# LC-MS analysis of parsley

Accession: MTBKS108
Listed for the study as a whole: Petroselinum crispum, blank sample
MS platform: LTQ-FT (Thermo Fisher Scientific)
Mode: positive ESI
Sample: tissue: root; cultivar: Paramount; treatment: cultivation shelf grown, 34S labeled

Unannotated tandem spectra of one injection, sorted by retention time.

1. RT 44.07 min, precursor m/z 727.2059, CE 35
strong (>30%): 271.0412 433.2081 565.1141 595.1575 682.3450
medium (5-30%): 272.1579 301.1492 403.2596 444.9442 463.1462 547.5348 549.1867 550.2130 551.4485 579.5032 594.2224 601.3912 640.9210 661.4695 680.2713 683.2921 690.2119 691.3889 708.4490 709.2994
weak (<5%): 479.5291 484.4893 494.3251 510.2435 567.2853 592.7921 616.4233 652.2493 667.7087 694.6508 698.6596

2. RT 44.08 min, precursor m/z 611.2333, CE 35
strong (>30%): 579.6201 580.3271 592.5939 593.4440
medium (5-30%): 249.0319 301.3553 317.1747 326.2671 330.2606 363.2433 369.1258 387.3607 411.1974 434.2321 435.3275 449.3718 450.3661 451.4705 453.1335 479.1150 481.2334 487.3472 521.2629 539.0859 545.8004 546.4836 547.3862 548.1765 564.5241 566.4572 567.3994 575.1981 577.3940 581.3170 582.1102 585.7543

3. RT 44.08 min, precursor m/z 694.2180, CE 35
strong (>30%): 339.1315 443.1531 461.1428 479.0466 675.3459
medium (5-30%): 205.1023 213.0488 231.1126 247.1357 248.7509 271.1634 273.0727 289.0899 321.0146 357.0222 375.2278 389.2457 393.1734 411.1390 419.1972 425.0475 428.8752 446.1633 478.3726 496.9525 643.3903 649.4736 656.7772 657.5398 661.4572 665.4305 676.2933
weak (<5%): 234.9956 253.2058 315.1215 494.7817

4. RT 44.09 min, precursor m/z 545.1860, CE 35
strong (>30%): 526.5884 527.4370
medium (5-30%): 202.0512 203.2129 207.0967 234.2140 299.1969 302.3140 310.2303 313.1221 365.3326 369.4230 380.2770 382.9636 395.3441 398.4053 403.3101 407.2091 413.4133 415.1122 416.1650 424.9317 429.3984 458.6514 473.0461 479.5648 483.7949 497.8571 498.8748 500.4894 501.3945 506.1593 509.4359 515.3272 531.5178 535.8228

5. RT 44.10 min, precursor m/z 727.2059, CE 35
strong (>30%): 271.1625 301.2218 433.1824 565.2009 566.2380 595.1976 596.2986 683.2354 709.2960
medium (5-30%): 272.1000 302.0555 308.1954 367.0777 415.6730 434.2195 452.2961 464.4714 487.2769 498.4609 520.4123 550.8130 580.5145 590.1364 598.3409 635.5193 654.4861 657.5585 662.8534 668.9628 684.0836 691.5565 692.2765 710.7399 711.4539 713.0448
weak (<5%): 458.5134

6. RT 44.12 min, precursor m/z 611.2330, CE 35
strong (>30%): 272.0135 317.3255 345.0763 580.1721 592.3599 593.2778
medium (5-30%): 287.1478 295.2039 316.6968 343.7958 351.3122 355.4386 357.2078 369.1834 376.7553 401.3007 411.3004 431.6673 435.2939 449.2866 453.2346 458.0849 487.2405 519.9554 521.2104 535.4281 537.6703 538.9890 545.6583 557.0370 564.4775 566.2348 567.4856 580.8062 588.9704 601.3697

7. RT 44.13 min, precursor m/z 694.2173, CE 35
strong (>30%): 393.1355 443.1476 461.1274 479.0795 675.3290
medium (5-30%): 205.2627 212.9805 231.0851 234.8812 247.1109 249.1618 271.0895 273.0090 289.1922 297.1639 320.9941 339.1308 357.0764 375.0913 389.2894 401.2474 411.1703 417.2051 418.8701 425.0475 445.7327 446.3571 496.9691 643.4508 657.3663 658.3290 661.5510 676.3578
weak (<5%): 243.1625 269.0208 428.7790

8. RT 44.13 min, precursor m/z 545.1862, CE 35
strong (>30%): 527.2502
medium (5-30%): 165.1401 173.0572 189.1452 220.0884 242.9328 249.2881 251.0808 277.2636 299.1126 365.0527 382.3588 383.1606 391.8278 395.4247 413.1754 416.3635 417.8203 445.3502 460.5475 472.2947 483.3619 500.4963 501.4002 509.3803 516.1841 523.2610 526.3275 531.2376 535.6358 536.3320
weak (<5%): 230.1554 358.3209 359.3658 369.2828 371.4460

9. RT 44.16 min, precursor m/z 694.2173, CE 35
strong (>30%): 443.1953 461.1045 478.9828 675.3119
medium (5-30%): 205.1587 213.1889 231.0387 235.1712 247.1358 249.0905 253.1355 271.2107 273.1048 289.2563 339.1793 356.9461 389.1766 393.0663 425.0447 436.9973 445.9769 495.0748 496.7388 643.4513 644.4575 657.3074 661.4730 676.2317
weak (<5%): 248.1448 296.9555 313.2557 314.9421 321.2071 375.0812 605.1926 658.2940

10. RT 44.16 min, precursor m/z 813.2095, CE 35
strong (>30%): 271.0822 519.1765 651.2736 795.2014
medium (5-30%): 403.1439 645.4418 663.2200 681.2886 777.3720
weak (<5%): 313.3221 355.1825 366.8459 379.3074 398.2154 433.1569 475.2809 500.8313 537.5667 541.9683 561.1753 565.0885 609.2725 627.3789 633.5128 659.4820 680.2501 682.4138 683.7231 759.0211 768.9166 776.5917 789.2886

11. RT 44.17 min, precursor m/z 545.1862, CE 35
strong (>30%): 220.1684 526.4818 527.3104
medium (5-30%): 202.1313 203.1703 207.2489 232.1324 248.7174 253.0798 258.2180 276.2211 277.2660 281.8982 299.3091 302.3635 311.1121 313.0671 322.1982 382.7245 383.3437 398.3219 412.3715 413.2959 415.2382 416.1656 455.3951 462.7291 471.7505 483.1756 485.2691 500.7706 501.3775 508.3574 509.4478 517.5070 537.0882

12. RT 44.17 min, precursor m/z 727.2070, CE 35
strong (>30%): 271.0330 272.1904 301.1019 433.1219 463.2701 565.1419 595.1402 709.4153
medium (5-30%): 302.2373 311.3276 357.2308 403.3895 415.1354 425.8325 434.1158 452.4180 464.2316 551.1566 566.2527 570.3903 581.0822 587.5073 596.2428 597.1960 599.1948 605.5322 654.1035 661.2768 665.6685 674.5228 682.2172 684.3649 691.3765 694.4943 710.3986 711.7910

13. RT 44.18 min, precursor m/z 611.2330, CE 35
strong (>30%): 327.2227 419.4607 496.5065 592.9831 594.1810
medium (5-30%): 249.1959 276.1977 284.8831 317.3072 356.1257 359.1849 365.2170 369.3162 372.9420 401.3758 411.2087 426.2697 435.3507 449.7358 464.3131 489.5584 522.3222 536.5974 538.1851 545.5166 548.7868 552.3040 558.2050 563.5424 566.3701 567.5679 574.4229 575.4338 580.9612 594.9401 595.6313

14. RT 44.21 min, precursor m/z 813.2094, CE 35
strong (>30%): 271.1279 519.2546 663.1736 795.1921
medium (5-30%): 403.2646 609.2648 627.0561 645.3188 650.8071 651.4838 680.6561 681.2662
weak (<5%): 313.2777 327.1009 373.2873 379.1343 433.2681 516.4565 560.9387 564.2724 565.2399 592.7242 607.3002 633.5701 693.2313 727.0974 741.1411 742.4470 751.3209 759.1594 768.4617 769.4122 777.1928 779.7084 790.2989 794.1302

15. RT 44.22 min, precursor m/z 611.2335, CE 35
strong (>30%): 327.1004 539.0435 593.3421 594.3668 602.6507
medium (5-30%): 249.1208 266.8546 274.1062 308.2038 317.0647 345.9357 364.1200 388.2383 396.2815 408.8882 417.2617 418.4137 419.3484 432.1566 435.4299 444.1410 471.0096 480.3109 490.9701 523.1640 530.3536 540.1863 553.2579 563.3977 566.1348 567.7236 568.4505 575.1579 576.0817 581.3165 595.3345

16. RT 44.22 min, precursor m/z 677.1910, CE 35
strong (>30%): 525.5026 595.7687 633.4780 641.3749 645.7227 658.5284 659.5364
medium (5-30%): 227.1938 284.9771 335.2993 341.2789 364.8649 373.2500 415.9678 459.5451 462.3017 486.6743 498.3522 501.2098 507.2393 546.1598 571.8063 577.1952 587.4587 589.7839 590.7615 601.7695 606.5164 608.4097 612.3218 613.1456 615.2421 626.8087 629.5779 637.8151 644.2968

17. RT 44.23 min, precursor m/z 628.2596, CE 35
strong (>30%): 407.2234 451.3408 495.5150 583.4262 584.4111 609.2128 610.4376
medium (5-30%): 210.7561 267.2983 271.1353 315.2116 333.3798 380.1247 408.2605 422.2936 424.0640 447.3833 452.3684 464.4180 465.2653 466.1836 473.2666 479.3807 481.7396 494.7834 498.5718 499.4017 537.4173 552.4754 563.0798 566.6664 586.2680 605.5989 611.3913 619.3800 621.9472

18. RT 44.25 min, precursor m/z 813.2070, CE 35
strong (>30%): 271.1138 519.1793 651.1942 663.3364 795.2596
medium (5-30%): 312.9698 403.1698 433.2295 627.1674 645.3329 662.6992 681.2784 759.1303 777.2173
weak (<5%): 288.9848 321.2581 355.4023 367.2399 385.1218 461.3320 537.6286 560.4342 565.4459 575.9097 609.3658 616.2979 627.7926 632.6098 634.6054 648.3992 674.4251 689.5587 721.2368 727.3298 768.5530 796.4592

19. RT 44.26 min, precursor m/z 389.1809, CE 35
strong (>30%): 371.2606
medium (5-30%): 208.9583 227.0866 353.2420
weak (<5%): 163.1586 173.8327 191.1076 257.0708 345.0052 348.1651 380.2745

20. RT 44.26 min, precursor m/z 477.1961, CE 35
strong (>30%): 233.0268
medium (5-30%): 329.2842 330.3273 395.0668 459.2971
weak (<5%): 147.1446 173.0179 182.9963 190.8854 204.9622 209.1300 217.2311 217.9315 228.9936 283.0257 301.2191 307.1627 311.3885 314.8624 327.3221 341.2966 347.2701 348.1132 358.3703 361.1431 397.2653 401.2259 405.1665 412.4180 415.2108 431.0525 432.7796 435.5270 446.3023 449.1711 453.0691

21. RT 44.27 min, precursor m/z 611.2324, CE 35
strong (>30%): 538.6787 593.0823 594.2053
medium (5-30%): 224.9652 249.0462 271.0051 285.2144 287.1957 324.9968 357.1781 371.1398 399.4811 400.6711 401.2873 406.9296 433.1511 437.1986 476.1807 481.6656 483.3002 487.9139 488.5446 512.7085 521.2607 526.1406 529.8102 547.3488 551.3720 556.7748 563.6686 567.4762 575.0862 576.4494 577.3646 595.0340 597.1422

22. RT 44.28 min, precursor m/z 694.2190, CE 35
strong (>30%): 271.1408 461.0564
medium (5-30%): 213.1373 247.1301 273.0826 289.1802 339.1324 357.0005 393.0732 443.2111 444.1203 462.1359 479.0156 497.1479 519.0406 676.2591 677.3005
weak (<5%): 205.0251 217.0204 230.9426 235.1377 248.1727 290.0827 357.9896 375.0283 376.0989 394.1639 411.1438 425.0783 446.1918 447.2382 564.3583 565.3676 606.2728 619.5770 662.5845

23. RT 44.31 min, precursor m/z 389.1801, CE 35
strong (>30%): 371.1823
medium (5-30%): 209.1136 227.0312 353.2702
weak (<5%): 163.0297 191.1838 371.8056 379.9891

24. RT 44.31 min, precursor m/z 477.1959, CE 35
strong (>30%): 233.0369
medium (5-30%): 329.1874 459.2627
weak (<5%): 173.1046 183.1437 218.1916 229.0052 279.1143 285.2276 301.2802 313.7519 315.0829 330.1675 331.1170 334.2269 372.4464 386.3156 392.9831 395.1719 397.2404 405.2306 413.2242 417.0087 423.2882 431.2412 432.2872 433.1202 439.3234 441.2097 449.1258 458.1688 461.4067 467.8027

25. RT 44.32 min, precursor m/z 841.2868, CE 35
strong (>30%): 281.1282 283.0716 510.1439 592.1899 664.6091 665.6996 727.9147 776.9796 778.7264 797.3746 811.2417 812.0192 823.0915 823.8129
medium (5-30%): 323.0127 379.3450 403.0626 481.1240 520.5376 530.6555 557.1561 623.3362 651.2015 659.5134 712.6314 722.7830 751.5700 754.5678 785.0709 798.4366 800.2326 801.2183 805.5123 806.6757 820.6498 824.6963

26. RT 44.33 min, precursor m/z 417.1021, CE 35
strong (>30%): 169.0882
medium (5-30%): 151.0685 193.0323 210.9982 235.1174 259.1291 277.1303 381.1747 398.3901 399.1641
weak (<5%): 127.0021 145.0212 231.1244 320.7591 336.1042 363.3022 372.3275 380.1470 408.2405

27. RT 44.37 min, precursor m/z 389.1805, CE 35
strong (>30%): 371.2048
medium (5-30%): 209.0271 227.0302 353.3072
weak (<5%): 163.1277 191.0832

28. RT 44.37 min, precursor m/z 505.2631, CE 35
strong (>30%): 343.1574 373.2376 487.2680
medium (5-30%): 175.1873 211.2661 237.0650 251.1009 257.2301 280.8661 283.0925 298.9896 313.0455 324.6846 355.0381 400.7690 409.1098 409.7252 417.3762 422.4406 430.2191 432.2270 433.1831 438.2631 439.3292 441.0575 443.2112 447.3104 449.3147 460.0606 461.2148 469.4713 471.4161 495.9248
weak (<5%): 255.2128 353.1384 444.8538

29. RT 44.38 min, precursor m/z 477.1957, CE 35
strong (>30%): 233.0355
medium (5-30%): 459.2136
weak (<5%): 173.0576 218.0820 228.9164 311.7712 315.2724 329.2736 330.9841 347.3271 393.2904 395.1285 396.3023 403.3786 405.3671 416.7996 429.3974 433.3338 441.3329 447.4741 448.3268 458.1566 467.9251

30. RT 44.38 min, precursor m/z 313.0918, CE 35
strong (>30%): 150.9854 295.0855
medium (5-30%): 169.0754
weak (<5%): 162.9169 177.1172 266.8818

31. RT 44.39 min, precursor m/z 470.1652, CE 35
strong (>30%): 313.1789 341.1938 451.2757 452.3633
medium (5-30%): 151.1204 168.8438 220.1509 221.1925 231.1824 248.1781 289.7590 303.2645 307.2751 308.1739 322.1847 323.1924 337.3210 367.0711 377.2357 378.1588 382.1503 395.2139 397.0001 405.3838 423.4351 424.3614 425.4192 426.1146 433.4044 434.1637 438.3290 441.2167 446.3974 454.2803 458.7467 461.4304

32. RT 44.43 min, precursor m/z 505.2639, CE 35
strong (>30%): 343.2343 422.2459 486.7047 487.3352
medium (5-30%): 174.0206 193.0801 262.3290 265.7651 283.2641 296.8355 313.2405 316.9072 332.3229 360.1804 373.1686 382.3777 389.4109 395.3828 413.2701 414.9493 425.4610 429.2893 430.3484 440.5349 441.2159 459.4585 463.4535 469.2950 470.4094 473.5063 474.8178 488.4069 493.1284 495.7540 496.3765
weak (<5%): 414.2903

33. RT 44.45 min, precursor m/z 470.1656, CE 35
strong (>30%): 313.1729 341.2780 451.3792 452.5410
medium (5-30%): 145.1546 151.0232 168.9957 231.0665 256.2133 279.1377 290.2841 303.3446 310.3379 315.7997 323.1047 349.3491 377.2964 396.4590 398.8094 434.6700 449.2567 460.6787 461.4999
weak (<5%): 143.1047 238.1957 254.2011 256.9149 283.7107 295.1129 308.3857 397.3448 406.3851 421.0397 423.4045 438.3390 457.1745

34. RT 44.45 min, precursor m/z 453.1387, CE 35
strong (>30%): 231.1054 313.2701 416.7390 434.2411 435.1036
medium (5-30%): 151.0166 169.1605 207.1743 211.0862 235.1090 245.2255 249.0662 252.9810 267.0297 289.1468 290.0471 291.2060 311.1467 348.9965 353.3249 371.6648 379.7587 387.8770 389.0651 398.7295 399.3899 407.4167 409.2542 410.2022 415.4780 436.2828 443.1659 444.1576 445.2198
weak (<5%): 306.1190 437.3498

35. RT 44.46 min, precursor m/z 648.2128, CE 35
strong (>30%): 484.3947 515.8506 629.3417 630.3661
medium (5-30%): 261.2080 308.3076 317.2985 414.3782 433.4332 441.2913 449.1627 471.4672 485.1489 491.4826 504.9346 518.3625 519.0292 525.5076 539.2371 540.8777 545.4221 559.1943 576.9670 581.7000 582.7708 600.5208 601.7334 603.5738 604.4533 606.4719 612.3184 613.0031 615.3364 616.6764 631.0602 637.4561

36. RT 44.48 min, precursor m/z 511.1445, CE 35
strong (>30%): 245.1649 263.1769 493.1865
weak (<5%): 191.1083 203.1260 335.1888 446.7819

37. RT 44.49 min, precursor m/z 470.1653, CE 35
strong (>30%): 313.0984 451.3286 452.4523
medium (5-30%): 150.9588 169.0617 323.0425 341.2266 378.2210 396.1249 404.4634 406.1357 407.3529 434.2666 439.4396 459.3074 460.4835 461.2775
weak (<5%): 175.1534 212.1265 218.9095 244.0927 295.0995 303.3364 307.2987 323.9473 337.3594 367.1391 373.9461 396.9315 405.2803 423.8038 424.4214 425.3155 426.2935 435.1546 453.4518

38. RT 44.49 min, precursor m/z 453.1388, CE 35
strong (>30%): 231.0775 253.0845 313.0507 371.8361 399.0868 417.1238 434.2504 435.3407 443.3628
medium (5-30%): 151.0724 169.1178 203.9418 207.1521 211.2185 249.0788 271.1022 289.1417 291.3572 294.6964 297.1978 306.9044 323.1536 348.0581 365.1599 379.2631 379.9068 386.9688 389.1265 400.3692 409.0663 416.1800 418.1744 426.8345 431.4001 436.2514 444.4605

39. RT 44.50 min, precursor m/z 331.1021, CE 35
strong (>30%): 313.1609
medium (5-30%): 151.0637 209.1327 284.2083 285.1744 295.1774 314.0779
weak (<5%): 105.9678 138.1318 163.1754 168.0260 169.0789 175.0051 176.9028 178.8267 203.2468 206.8933 210.1506 230.2610 243.1490 252.2483 252.9390 254.8420 259.1224 260.2872 270.1473 271.0652 276.9666 288.7867 294.3463 299.2669 301.1714 303.1180 316.2082 321.8702

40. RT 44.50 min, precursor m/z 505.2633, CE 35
strong (>30%): 343.1062 487.1908
medium (5-30%): 261.1400 262.2934 290.1034 306.9791 308.0353 325.1650 373.2364 385.3535 422.3328 440.7521 453.9685 457.3317 461.0966 468.9365 488.2268 495.6601
weak (<5%): 239.2943 253.1018 263.0618 293.0689 306.2314 319.0793 363.0688 372.3307 376.2529 382.3937 389.2174 393.9016 405.3949 423.1896 444.2888 467.8914 491.2878 496.3076
